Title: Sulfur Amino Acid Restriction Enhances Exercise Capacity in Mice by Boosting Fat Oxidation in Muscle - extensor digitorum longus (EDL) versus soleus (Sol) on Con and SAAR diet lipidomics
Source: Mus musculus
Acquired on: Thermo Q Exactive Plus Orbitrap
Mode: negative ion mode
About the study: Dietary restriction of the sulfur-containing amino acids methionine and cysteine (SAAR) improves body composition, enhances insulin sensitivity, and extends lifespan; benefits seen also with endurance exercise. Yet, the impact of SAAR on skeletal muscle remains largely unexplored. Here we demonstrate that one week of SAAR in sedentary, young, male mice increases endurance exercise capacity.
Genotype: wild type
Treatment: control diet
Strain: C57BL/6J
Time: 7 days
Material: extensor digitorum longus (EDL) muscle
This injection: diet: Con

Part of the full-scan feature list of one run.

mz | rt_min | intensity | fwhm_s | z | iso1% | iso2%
217.003 | 5.57 | 4.0e6 | 31 | - | - | -
232.976 | 5.57 | 1.4e6 | 24 | - | - | -
291.989 | 5.59 | 1.1e6 | 43 | - | - | -
292.025 | 5.59 | 1.0e6 | 24 | - | - | -
219.846 | 5.59 | 9.7e5 | 36 | - | - | -
255.822 | 5.62 | 1.9e6 | 37 | - | - | -
257.819 | 5.62 | 1.8e6 | 37 | - | - | -
259.816 | 5.62 | 6.8e5 | 37 | - | - | -
509.261 | 5.64 | 6.3e5 | 21 | 1 | 28 | -
477.235 | 6.02 | 3.6e6 | 20 | 1 | 24 | 4
215.129 | 6.02 | 6.6e5 | 20 | - | - | -
453.190 | 6.02 | 6.5e5 | 17 | 1 | 30 | 33
435.203 | 6.04 | 1.1e6 | 39 | 1 | 27 | -
475.256 | 6.04 | 6.9e5 | 35 | - | - | -
242.176 | 6.09 | 1.5e6 | 15 | 1 | 15 | -
313.145 | 6.14 | 2.5e6 | 11 | 1 | 21 | -
655.319 | 6.16 | 6.8e6 | 17 | 1 | 33 | 8
729.356 | 6.16 | 3.5e6 | 15 | 1 | 35 | 10
803.392 | 6.16 | 1.4e6 | 15 | 1 | 46 | 16
447.224 | 6.16 | 9.6e5 | 20 | 1 | 24 | -
581.282 | 6.18 | 1.1e7 | 15 | 1 | 28 | 7
691.296 | 6.18 | 1.8e6 | 14 | 1 | 34 | 40
718.314 | 6.18 | 1.2e6 | 14 | 1 | 36 | -
765.332 | 6.18 | 8.2e5 | 13 | 1 | 33 | 36
567.267 | 6.23 | 4.2e6 | 14 | 1 | 26 | 10
617.259 | 6.23 | 3.3e6 | 14 | 1 | 30 | 33
644.278 | 6.23 | 2.2e6 | 15 | 1 | 34 | 8
507.245 | 6.25 | 5.4e6 | 15 | 1 | 27 | 4
543.222 | 6.25 | 2.9e6 | 15 | 1 | 26 | 34
570.241 | 6.28 | 2.3e6 | 15 | 1 | 24 | -
713.361 | 6.28 | 1.8e6 | 18 | 1 | 36 | -
297.171 | 6.28 | 1.1e6 | 15 | 1 | 21 | -
329.176 | 6.30 | 4.4e6 | 11 | 1 | 24 | -
449.203 | 6.30 | 2.2e6 | 17 | 1 | 23 | -
787.397 | 6.30 | 9.4e5 | 17 | 1 | 42 | -
565.287 | 6.32 | 3.5e6 | 25 | 1 | 31 | -
639.324 | 6.32 | 2.7e6 | 21 | 1 | 35 | 9
299.187 | 6.32 | 1.6e6 | 15 | 1 | 17 | -
628.283 | 6.32 | 8.9e5 | 24 | 1 | 35 | -
702.320 | 6.32 | 7.8e5 | 18 | 1 | 36 | -
213.150 | 6.35 | 1.4e7 | 11 | 1 | 12 | -
373.187 | 6.35 | 1.2e6 | 17 | 1 | 22 | -
601.264 | 6.35 | 1.1e6 | 24 | 1 | 29 | 36
675.301 | 6.35 | 1.0e6 | 18 | 1 | 30 | 38
493.267 | 6.35 | 6.0e5 | 35 | - | - | -
461.204 | 6.39 | 8.1e5 | 18 | 1 | 24 | -
547.276 | 6.39 | 6.3e5 | 59 | 1 | 29 | -
493.229 | 6.42 | 1.7e7 | 13 | 1 | 25 | 5
469.185 | 6.42 | 2.5e6 | 11 | 1 | 22 | 34
491.250 | 6.42 | 1.8e6 | 21 | 1 | 26 | -
551.272 | 6.42 | 1.2e6 | 18 | 1 | 30 | -
496.204 | 6.42 | 8.8e5 | 11 | 1 | 24 | -
345.171 | 6.44 | 2.9e6 | 10 | 1 | 23 | -
623.329 | 6.44 | 1.0e6 | 48 | 1 | 35 | 12
527.227 | 6.44 | 9.7e5 | 17 | - | - | -
535.277 | 6.44 | 7.1e5 | 21 | 1 | 28 | -
229.145 | 6.46 | 9.3e5 | 23 | - | - | -
697.366 | 6.46 | 7.8e5 | 25 | 1 | 38 | -
554.246 | 6.46 | 7.5e5 | 17 | 1 | 34 | -
271.192 | 6.49 | 7.3e5 | 31 | 1 | 20 | -
209.155 | 6.51 | 3.0e6 | 11 | 1 | 15 | -
253.145 | 6.51 | 1.5e6 | 13 | 1 | 15 | -
843.424 | 6.51 | 6.5e5 | 18 | 1 | 45 | -
549.292 | 6.53 | 1.2e6 | 53 | 1 | 30 | -
215.165 | 6.53 | 7.4e5 | 14 | - | - | -
769.388 | 6.60 | 9.6e5 | 20 | 1 | 39 | -
227.166 | 6.63 | 3.4e6 | 13 | 1 | 13 | -
281.176 | 6.63 | 1.1e6 | 17 | 1 | 19 | -
477.235 | 6.65 | 1.9e6 | 13 | 1 | 23 | -
307.156 | 6.67 | 1.0e6 | 20 | 1 | 20 | -
695.351 | 6.70 | 1.0e6 | 20 | 1 | 39 | -
269.176 | 6.70 | 8.5e5 | 32 | 1 | 16 | -
681.335 | 6.72 | 8.2e5 | 17 | 1 | 41 | -
349.202 | 6.72 | 7.6e5 | 51 | 1 | 23 | -
243.160 | 6.75 | 2.5e6 | 13 | 1 | 13 | -
623.293 | 6.75 | 6.6e5 | 28 | 1 | 39 | 26
283.192 | 6.77 | 3.6e6 | 13 | 1 | 18 | -
369.192 | 6.77 | 1.1e6 | 10 | 1 | 21 | -
477.250 | 6.79 | 1.6e6 | 27 | 1 | 30 | -
621.314 | 6.79 | 7.5e5 | 20 | 1 | 35 | -
327.218 | 6.79 | 6.6e5 | 49 | - | - | -
223.029 | 6.82 | 4.6e6 | 10 | 1 | 3 | 10
239.060 | 6.82 | 1.3e6 | 10 | - | - | -
225.150 | 6.82 | 9.7e5 | 14 | 1 | 14 | -
224.028 | 6.82 | 6.5e5 | 10 | - | - | -
229.181 | 6.82 | 6.3e5 | 14 | 1 | 15 | -
309.171 | 6.84 | 6.7e6 | 16 | 1 | 19 | 2
321.208 | 6.84 | 1.3e6 | 11 | 1 | 18 | -
271.134 | 6.86 | 1.9e6 | 10 | 1 | 17 | -
241.145 | 6.86 | 6.1e5 | 38 | - | - | -
359.187 | 6.89 | 1.2e6 | 10 | 1 | 22 | -
223.134 | 6.91 | 1.7e6 | 13 | 1 | 14 | -
339.182 | 6.91 | 1.5e6 | 10 | 1 | 19 | -
267.197 | 6.91 | 1.3e6 | 11 | 1 | 18 | -
351.218 | 6.91 | 8.0e5 | 42 | 1 | 21 | -
607.298 | 6.93 | 1.5e6 | 16 | 1 | 31 | -
297.207 | 6.93 | 8.4e5 | 18 | 1 | 19 | -
211.134 | 6.96 | 1.9e6 | 11 | 1 | 13 | -
251.166 | 6.96 | 8.1e5 | 20 | 1 | 16 | -
525.250 | 6.98 | 2.0e6 | 17 | 1 | 34 | 7
241.181 | 6.98 | 1.9e6 | 30 | 1 | 15 | -
207.139 | 7.00 | 3.6e6 | 13 | 1 | 15 | -
257.176 | 7.00 | 1.2e6 | 17 | 1 | 15 | -
209.155 | 7.00 | 1.1e6 | 11 | 1 | 14 | -
416.022 | 7.03 | 2.7e6 | 21 | 1 | 10 | 5
341.234 | 7.03 | 1.8e6 | 13 | 1 | 22 | -
353.197 | 7.03 | 1.0e6 | 11 | 1 | 20 | -
239.129 | 7.05 | 1.0e7 | 11 | 1 | 15 | 1
219.103 | 7.05 | 4.7e6 | 8 | 1 | 15 | -
263.165 | 7.12 | 2.1e6 | 11 | 1 | 19 | -
401.302 | 7.12 | 1.5e6 | 10 | 1 | 25 | -
253.181 | 7.12 | 1.4e6 | 13 | 1 | 19 | -
243.197 | 7.12 | 6.6e5 | 15 | 1 | 19 | -
335.223 | 7.15 | 1.5e7 | 11 | 1 | 22 | 2
293.176 | 7.15 | 1.2e7 | 20 | 1 | 19 | 2
236.106 | 7.15 | 2.8e6 | 17 | 1 | 13 | -
299.165 | 7.15 | 1.4e6 | 8 | 1 | 27 | -
395.244 | 7.15 | 9.9e5 | 10 | 1 | 26 | -
371.199 | 7.15 | 9.6e5 | 10 | 1 | 22 | 29
207.103 | 7.15 | 8.4e5 | 11 | 1 | 13 | -
295.155 | 7.15 | 8.1e5 | 10 | 1 | 16 | -
496.064 | 7.15 | 7.3e5 | 11 | 1 | 23 | 98
355.249 | 7.15 | 6.8e5 | 14 | 1 | 20 | -
265.148 | 7.17 | 6.8e7 | 10 | 1 | 13 | 4
311.223 | 7.17 | 2.0e6 | 32 | 1 | 18 | -
221.155 | 7.17 | 1.9e6 | 18 | 1 | 14 | -
315.197 | 7.17 | 1.8e6 | 10 | 1 | 23 | -
225.186 | 7.17 | 6.2e5 | 10 | 1 | 17 | -
297.153 | 7.19 | 2.1e7 | 10 | 1 | 17 | 5
255.197 | 7.19 | 1.8e7 | 10 | 1 | 15 | 1
313.239 | 7.19 | 1.7e6 | 22 | 1 | 19 | -
341.176 | 7.21 | 1.3e6 | 8 | 1 | 28 | -
285.150 | 7.24 | 1.1e6 | 8 | 1 | 21 | -
257.212 | 7.24 | 8.3e5 | 15 | 1 | 16 | -
327.197 | 7.24 | 8.1e5 | 8 | 1 | 27 | -
323.223 | 7.24 | 7.8e5 | 20 | 1 | 22 | -
327.254 | 7.24 | 7.6e5 | 10 | 1 | 23 | -
271.192 | 7.26 | 8.7e5 | 22 | 1 | 17 | -
313.182 | 7.28 | 1.1e6 | 10 | 1 | 19 | -
329.213 | 7.28 | 1.1e6 | 10 | 1 | 24 | -
309.174 | 7.31 | 5.4e6 | 11 | 1 | 16 | -
333.207 | 7.31 | 2.1e6 | 41 | 1 | 22 | -
387.158 | 7.31 | 2.0e6 | 8 | 1 | 21 | 32
255.080 | 7.31 | 1.7e6 | 10 | 1 | 14 | 32
337.239 | 7.33 | 3.2e6 | 18 | 1 | 23 | 3
285.207 | 7.36 | 2.3e6 | 17 | 1 | 17 | -
279.164 | 7.36 | 1.7e6 | 20 | 1 | 13 | 4
273.090 | 7.36 | 6.5e5 | 8 | 1 | 14 | 30
325.239 | 7.38 | 2.4e6 | 11 | 1 | 23 | -
353.201 | 7.38 | 2.4e6 | 11 | 1 | 16 | 4
249.150 | 7.40 | 4.7e6 | 10 | 1 | 16 | -
397.227 | 7.40 | 1.0e6 | 11 | 1 | 21 | -
311.169 | 7.43 | 1.3e7 | 21 | 1 | 19 | 4
421.227 | 7.43 | 1.2e7 | 17 | 1 | 22 | 3
331.192 | 7.43 | 1.4e6 | 24 | 1 | 23 | -
313.079 | 7.43 | 1.3e6 | 8 | - | - | -
297.047 | 7.43 | 9.9e5 | 10 | - | - | -
227.202 | 7.43 | 8.6e5 | 10 | 1 | 16 | -
319.228 | 7.47 | 2.2e6 | 11 | 1 | 21 | -
401.187 | 7.50 | 2.0e6 | 10 | 1 | 27 | 4
299.223 | 7.50 | 8.3e5 | 13 | 1 | 21 | -
339.254 | 7.54 | 6.0e5 | 15 | 1 | 21 | -
275.165 | 7.57 | 1.7e6 | 10 | 1 | 19 | -
383.281 | 7.57 | 1.6e6 | 11 | 1 | 24 | -
267.197 | 7.57 | 9.4e5 | 13 | 1 | 18 | -
355.286 | 7.59 | 1.0e6 | 20 | 1 | 23 | -
293.179 | 7.61 | 4.1e6 | 10 | 1 | 14 | 4
283.228 | 7.61 | 1.6e6 | 13 | 1 | 18 | -
253.218 | 7.61 | 1.2e6 | 11 | 1 | 19 | -
325.185 | 7.64 | 2.2e7 | 11 | 1 | 20 | 4
271.228 | 7.64 | 2.7e6 | 32 | 1 | 19 | -
353.270 | 7.64 | 7.1e5 | 21 | 1 | 24 | -
315.197 | 7.68 | 2.8e6 | 21 | 1 | 22 | -
429.334 | 7.68 | 7.9e5 | 10 | 1 | 24 | 8
388.156 | 7.73 | 2.3e6 | 11 | 1 | 28 | -
301.181 | 7.73 | 1.0e6 | 11 | 1 | 20 | -
295.228 | 7.75 | 1.2e6 | 15 | 1 | 19 | -
233.155 | 7.78 | 5.0e7 | 8 | 1 | 16 | 1
247.170 | 7.78 | 5.2e6 | 8 | 1 | 17 | 2
331.192 | 7.78 | 1.4e6 | 11 | 1 | 27 | -
313.181 | 7.80 | 4.0e7 | 10 | 1 | 22 | 2
277.181 | 7.80 | 4.2e6 | 10 | 1 | 19 | -
395.184 | 7.80 | 1.6e6 | 10 | 1 | 25 | -
474.023 | 7.80 | 9.1e5 | 10 | 1 | 25 | 91
337.206 | 7.80 | 7.4e5 | 11 | 1 | 18 | -
297.244 | 7.82 | 1.4e7 | 10 | 1 | 19 | 2
275.165 | 7.82 | 4.1e6 | 14 | 1 | 18 | -
299.259 | 7.82 | 7.6e5 | 10 | - | - | -
345.207 | 7.85 | 6.7e6 | 10 | 1 | 23 | 3
279.233 | 7.85 | 1.4e6 | 10 | 1 | 21 | -
339.200 | 7.89 | 8.9e6 | 16 | 1 | 20 | 4
327.197 | 7.89 | 1.4e6 | 11 | 1 | 22 | -
249.150 | 7.89 | 1.1e6 | 10 | 1 | 15 | -
269.212 | 7.94 | 7.0e6 | 54 | 1 | 17 | -
327.254 | 7.94 | 2.3e6 | 10 | 1 | 22 | -
367.286 | 7.96 | 1.9e6 | 11 | 1 | 23 | -
311.260 | 7.99 | 2.5e6 | 10 | 1 | 20 | 2
273.135 | 7.99 | 8.1e5 | 8 | 1 | 10 | 8
255.233 | 8.04 | 3.7e6 | 11 | 1 | 17 | -
626.347 | 8.04 | 1.0e6 | 11 | 1 | 37 | 8
458.349 | 8.04 | 8.1e5 | 10 | 1 | 25 | -
317.212 | 8.08 | 4.3e6 | 11 | 1 | 22 | 3
341.270 | 8.08 | 9.9e5 | 10 | 1 | 23 | -
425.328 | 8.11 | 8.3e5 | 13 | 1 | 29 | -
578.347 | 8.13 | 1.7e6 | 17 | 1 | 33 | 6
521.363 | 8.15 | 1.2e7 | 8 | 1 | 31 | 4
524.278 | 8.15 | 1.9e6 | 10 | 1 | 31 | 6
327.197 | 8.20 | 1.1e6 | 10 | 1 | 23 | -
281.249 | 8.22 | 3.0e6 | 10 | 1 | 20 | -
484.365 | 8.22 | 1.0e6 | 8 | 1 | 29 | 6
685.397 | 8.25 | 8.6e5 | 10 | 1 | 46 | -
221.155 | 8.27 | 1.9e6 | 8 | 1 | 16 | -
325.275 | 8.27 | 7.6e5 | 14 | 1 | 25 | -
257.155 | 8.29 | 9.1e6 | 8 | 1 | 18 | 1
331.192 | 8.29 | 2.3e6 | 8 | 1 | 21 | -
250.145 | 8.32 | 7.1e6 | 10 | 1 | 14 | 1
315.254 | 8.32 | 1.3e6 | 20 | 1 | 22 | -
554.347 | 8.37 | 2.4e7 | 10 | 1 | 30 | 6
299.259 | 8.37 | 3.7e6 | 33 | 1 | 20 | 2
636.350 | 8.37 | 1.2e6 | 10 | 1 | 31 | -
480.310 | 8.37 | 1.2e6 | 10 | 1 | 31 | 5
223.028 | 8.39 | 2.8e6 | 8 | 1 | 2 | 9
473.283 | 8.41 | 2.8e6 | 13 | 1 | 31 | 5
239.060 | 8.41 | 8.1e5 | 8 | - | - | -
337.275 | 8.44 | 6.3e5 | 13 | 1 | 24 | -
329.176 | 8.46 | 2.2e6 | 8 | 1 | 21 | -
249.150 | 8.48 | 1.3e6 | 13 | 1 | 15 | -
452.279 | 8.51 | 1.1e6 | 9 | 1 | 22 | 4
339.291 | 8.53 | 8.0e6 | 10 | 1 | 24 | 2
297.244 | 8.55 | 9.0e6 | 50 | 1 | 20 | 2
580.363 | 8.55 | 2.2e6 | 11 | 1 | 32 | 6
369.301 | 8.60 | 1.5e6 | 10 | 1 | 23 | -
321.244 | 8.63 | 8.3e5 | 11 | 1 | 20 | -
409.333 | 8.65 | 8.2e5 | 13 | 1 | 27 | -
353.306 | 8.72 | 1.4e6 | 10 | 1 | 24 | 2
213.186 | 8.74 | 1.6e6 | 13 | 1 | 13 | -
271.171 | 8.77 | 4.0e6 | 9 | 1 | 19 | 2
319.228 | 8.79 | 4.3e6 | 11 | 1 | 21 | 3
269.213 | 8.82 | 4.5e6 | 10 | 1 | 17 | 2
377.234 | 8.82 | 6.8e5 | 9 | 1 | 25 | -
436.284 | 8.89 | 6.7e5 | 10 | 1 | 24 | -
504.266 | 8.91 | 7.7e5 | 10 | 1 | 38 | 6
223.029 | 9.03 | 1.3e6 | 9 | 1 | 3 | 9
271.228 | 9.06 | 1.6e6 | 10 | 1 | 18 | -
685.397 | 9.06 | 7.1e5 | 10 | 1 | 42 | 11
582.378 | 9.20 | 1.3e7 | 10 | 1 | 32 | 6
664.381 | 9.20 | 7.9e5 | 10 | 1 | 30 | 7
213.186 | 9.27 | 1.4e6 | 10 | 1 | 14 | -
297.186 | 9.32 | 6.0e6 | 10 | 1 | 21 | 2
381.338 | 9.37 | 4.8e6 | 10 | 1 | 27 | 3
480.310 | 9.37 | 1.4e6 | 10 | 1 | 25 | 4
775.622 | 9.37 | 9.8e5 | 11 | 1 | 47 | 13
751.577 | 9.37 | 6.4e5 | 11 | 1 | 53 | 39
778.596 | 9.37 | 6.3e5 | 13 | 1 | 50 | 15
411.348 | 9.39 | 9.4e5 | 16 | 1 | 30 | -
298.247 | 9.42 | 8.0e5 | 10 | - | - | -
285.186 | 9.49 | 2.3e6 | 10 | 1 | 22 | 2
255.176 | 9.49 | 1.1e6 | 10 | 1 | 20 | -
367.189 | 9.49 | 7.2e5 | 11 | 1 | 27 | -
655.422 | 9.51 | 2.9e6 | 10 | 1 | 43 | 11
691.399 | 9.51 | 1.1e6 | 10 | 1 | 49 | 35
718.417 | 9.51 | 7.2e5 | 10 | 1 | 43 | 14
451.379 | 9.51 | 7.1e5 | 14 | 1 | 35 | -
460.043 | 9.53 | 8.8e5 | 10 | 1 | 27 | 94
463.208 | 9.53 | 6.0e5 | 13 | 1 | 32 | -
299.202 | 9.56 | 2.4e8 | 10 | 1 | 22 | 2
311.202 | 9.56 | 1.4e7 | 10 | 1 | 20 | -
381.205 | 9.56 | 9.8e6 | 10 | 1 | 23 | 3
621.393 | 9.56 | 8.6e6 | 8 | 1 | 44 | 10
241.217 | 9.56 | 2.6e6 | 13 | 1 | 17 | -
599.411 | 9.56 | 1.7e6 | 8 | 1 | 48 | 13
357.160 | 9.56 | 1.3e6 | 10 | 1 | 22 | 29
395.189 | 9.56 | 1.2e6 | 10 | 1 | 23 | 14
633.392 | 9.56 | 1.0e6 | 7 | 1 | 57 | -
384.179 | 9.56 | 9.9e5 | 8 | 1 | 21 | -
293.176 | 9.56 | 8.0e5 | 32 | 1 | 22 | -
943.583 | 9.56 | 7.3e5 | 6 | 1 | 62 | 22
703.396 | 9.56 | 6.5e5 | 8 | 1 | 47 | -
437.236 | 9.56 | 6.0e5 | 10 | 1 | 27 | -
395.353 | 9.58 | 1.5e6 | 8 | 1 | 33 | -
727.515 | 9.58 | 6.2e5 | 8 | 1 | 46 | -
425.364 | 9.60 | 6.8e5 | 10 | 1 | 26 | -
487.328 | 9.63 | 1.4e6 | 15 | 1 | 31 | 8
317.212 | 9.63 | 6.7e5 | 20 | 1 | 23 | -
635.408 | 9.67 | 2.1e6 | 8 | 1 | 46 | -
613.427 | 9.67 | 7.6e5 | 7 | 1 | 47 | -
313.217 | 9.70 | 1.6e8 | 20 | 1 | 23 | 3
395.220 | 9.70 | 6.5e6 | 20 | 1 | 26 | 4
649.424 | 9.70 | 4.8e6 | 7 | 1 | 45 | 12
627.442 | 9.70 | 2.4e6 | 7 | 1 | 42 | 11
409.205 | 9.70 | 9.2e5 | 10 | 1 | 31 | -
371.176 | 9.70 | 7.5e5 | 20 | 1 | 31 | 39
398.195 | 9.70 | 6.8e5 | 10 | - | - | -
451.252 | 9.70 | 6.3e5 | 10 | 1 | 30 | -
474.059 | 9.74 | 7.5e5 | 18 | 1 | 27 | 90
297.244 | 9.77 | 6.2e6 | 10 | 1 | 20 | -
227.202 | 9.79 | 3.1e7 | 10 | 1 | 15 | 1
309.205 | 9.79 | 9.8e5 | 8 | 1 | 16 | -
637.424 | 9.89 | 1.4e6 | 10 | 1 | 46 | 9
325.217 | 9.89 | 1.1e6 | 22 | - | - | -
277.217 | 9.89 | 7.2e5 | 14 | 1 | 21 | -
739.657 | 10.00 | 1.8e7 | 8 | 1 | 49 | 12
742.632 | 10.00 | 1.8e7 | 8 | 1 | 47 | 11
715.613 | 10.00 | 1.3e7 | 8 | 1 | 47 | 35
839.619 | 10.00 | 3.2e6 | 11 | 1 | 60 | -
981.860 | 10.00 | 9.6e5 | 10 | 1 | 77 | 25
725.642 | 10.00 | 7.4e5 | 8 | 1 | 45 | 14
299.259 | 10.05 | 2.4e6 | 8 | 1 | 19 | -
301.217 | 10.07 | 6.8e7 | 22 | 1 | 22 | 2
841.627 | 10.07 | 9.5e5 | 17 | 1 | 49 | 12
699.600 | 10.07 | 6.4e5 | 13 | 1 | 45 | 17
759.626 | 10.10 | 4.9e7 | 15 | 1 | 50 | 14
762.600 | 10.10 | 4.5e7 | 14 | 1 | 50 | 13
735.582 | 10.10 | 3.4e7 | 14 | 1 | 49 | 37
859.587 | 10.10 | 6.8e6 | 15 | 1 | 61 | 21
383.220 | 10.10 | 3.0e6 | 22 | 1 | 24 | 4
745.610 | 10.10 | 1.3e6 | 15 | 1 | 56 | 18
813.597 | 10.10 | 1.1e6 | 14 | 1 | 44 | 15
253.217 | 10.19 | 6.2e6 | 15 | 1 | 16 | -
423.385 | 10.31 | 3.6e6 | 10 | 1 | 30 | 4
453.395 | 10.31 | 8.4e5 | 10 | 1 | 29 | 5
241.217 | 10.33 | 1.1e7 | 10 | 1 | 16 | 1
327.233 | 10.45 | 5.0e6 | 10 | 1 | 24 | 3
279.233 | 10.47 | 1.0e7 | 10 | 1 | 19 | 2
381.229 | 10.59 | 6.4e6 | 10 | 1 | 24 | 5
441.250 | 10.59 | 4.5e6 | 10 | 1 | 28 | 6
417.206 | 10.59 | 1.8e6 | 10 | 1 | 28 | 39
437.400 | 10.59 | 6.4e5 | 10 | 1 | 31 | -
395.244 | 10.64 | 7.8e5 | 16 | 1 | 23 | -
685.470 | 10.64 | 7.3e5 | 11 | 1 | 53 | 19
449.255 | 10.64 | 7.1e5 | 10 | 1 | 28 | -
787.658 | 10.66 | 1.2e6 | 11 | 1 | 51 | 16
790.632 | 10.66 | 1.1e6 | 11 | 1 | 50 | 16
267.233 | 10.73 | 8.5e5 | 20 | 1 | 17 | -
303.233 | 10.75 | 5.6e7 | 14 | 1 | 22 | 2
283.264 | 10.75 | 3.3e6 | 17 | 1 | 20 | -
329.249 | 10.75 | 1.1e6 | 10 | 1 | 24 | -
385.236 | 10.78 | 3.3e6 | 14 | 1 | 23 | 4
848.566 | 10.82 | 1.1e6 | 18 | 1 | 47 | -
417.322 | 10.82 | 7.8e5 | 10 | 1 | 30 | -
559.473 | 10.85 | 1.7e6 | 8 | 1 | 40 | -
581.455 | 10.85 | 9.7e5 | 8 | 1 | 42 | -
740.661 | 10.87 | 2.2e6 | 14 | - | - | -
421.227 | 10.87 | 1.3e6 | 20 | 1 | 26 | 5
255.233 | 10.89 | 6.4e8 | 10 | 1 | 17 | 1
511.473 | 10.89 | 9.7e6 | 10 | 1 | 36 | 7
955.845 | 10.89 | 6.4e6 | 11 | 1 | 68 | 25
416.074 | 10.89 | 4.8e6 | 10 | 1 | 16 | 82
420.068 | 10.89 | 1.2e6 | 10 | 1 | 29 | -
293.176 | 10.89 | 9.8e5 | 17 | 1 | 21 | -
697.462 | 10.89 | 7.6e5 | 11 | 1 | 39 | -
221.889 | 10.89 | 7.4e5 | 10 | - | - | -
337.236 | 10.92 | 1.7e7 | 11 | 1 | 19 | 2
533.455 | 10.92 | 4.2e6 | 10 | 1 | 33 | 6
419.239 | 10.92 | 1.8e6 | 11 | 1 | 26 | -
615.458 | 10.92 | 1.7e6 | 8 | 1 | 41 | 5
935.875 | 10.92 | 1.2e6 | 10 | 1 | 64 | 25
305.249 | 10.92 | 8.1e5 | 13 | - | - | -
219.891 | 10.92 | 7.5e5 | 8 | - | - | -
255.103 | 10.94 | 6.1e6 | 13 | 1 | 18 | -
762.634 | 10.94 | 6.6e5 | 10 | - | - | -
741.663 | 10.94 | 6.6e5 | 14 | 1 | 17 | -
945.573 | 10.96 | 8.9e5 | 8 | 1 | 65 | -
897.569 | 10.99 | 8.5e5 | 15 | - | - | -
297.280 | 11.03 | 2.3e6 | 16 | 1 | 23 | 2
896.566 | 11.08 | 1.4e6 | 17 | - | - | -
267.233 | 11.08 | 1.0e6 | 10 | 1 | 21 | -
341.270 | 11.10 | 6.5e5 | 10 | 1 | 24 | -
345.282 | 11.15 | 6.0e5 | 10 | 1 | 22 | -
281.249 | 11.17 | 2.8e7 | 10 | 1 | 20 | 2
363.252 | 11.17 | 9.2e5 | 10 | 1 | 20 | -
317.249 | 11.20 | 1.8e6 | 25 | 1 | 22 | 3
400.322 | 11.25 | 1.0e6 | 9 | 1 | 25 | -
465.431 | 11.34 | 2.5e6 | 11 | 1 | 33 | 5
358.312 | 11.36 | 7.1e5 | 10 | 1 | 26 | -
269.249 | 11.48 | 3.5e7 | 8 | 1 | 19 | 2
351.252 | 11.48 | 1.0e6 | 8 | 1 | 24 | -
295.264 | 11.84 | 7.0e5 | 10 | 1 | 22 | -
455.248 | 11.89 | 9.5e6 | 11 | 1 | 36 | 9
491.225 | 11.89 | 1.5e6 | 10 | 1 | 36 | 41
325.311 | 11.98 | 2.6e6 | 15 | 1 | 20 | -
529.266 | 12.03 | 5.0e6 | 11 | 1 | 40 | 19
448.099 | 12.03 | 1.8e6 | 12 | - | - | -
284.110 | 12.03 | 1.1e6 | 10 | - | - | -
565.243 | 12.03 | 8.5e5 | 11 | 1 | 25 | 48
567.536 | 12.05 | 4.5e7 | 8 | 1 | 38 | 9
589.518 | 12.05 | 9.5e6 | 11 | 1 | 41 | 8
983.875 | 12.05 | 7.5e6 | 12 | 1 | 71 | 29
444.106 | 12.05 | 6.1e6 | 12 | 1 | 20 | 87
421.227 | 12.05 | 5.0e6 | 8 | 1 | 17 | -
339.200 | 12.05 | 4.7e6 | 7 | 1 | 18 | -
265.148 | 12.05 | 4.6e6 | 8 | 1 | 13 | -
671.521 | 12.05 | 3.3e6 | 11 | 1 | 40 | 11
895.771 | 12.05 | 1.3e6 | 11 | 1 | 59 | 27
461.144 | 12.05 | 1.3e6 | 11 | 1 | 13 | 40
383.190 | 12.05 | 1.3e6 | 10 | 1 | 28 | -
945.573 | 12.05 | 1.2e6 | 8 | 1 | 46 | 19
753.524 | 12.05 | 9.3e5 | 11 | - | - | -
455.145 | 12.05 | 8.9e5 | 10 | - | - | -
309.174 | 12.05 | 8.5e5 | 8 | - | - | -
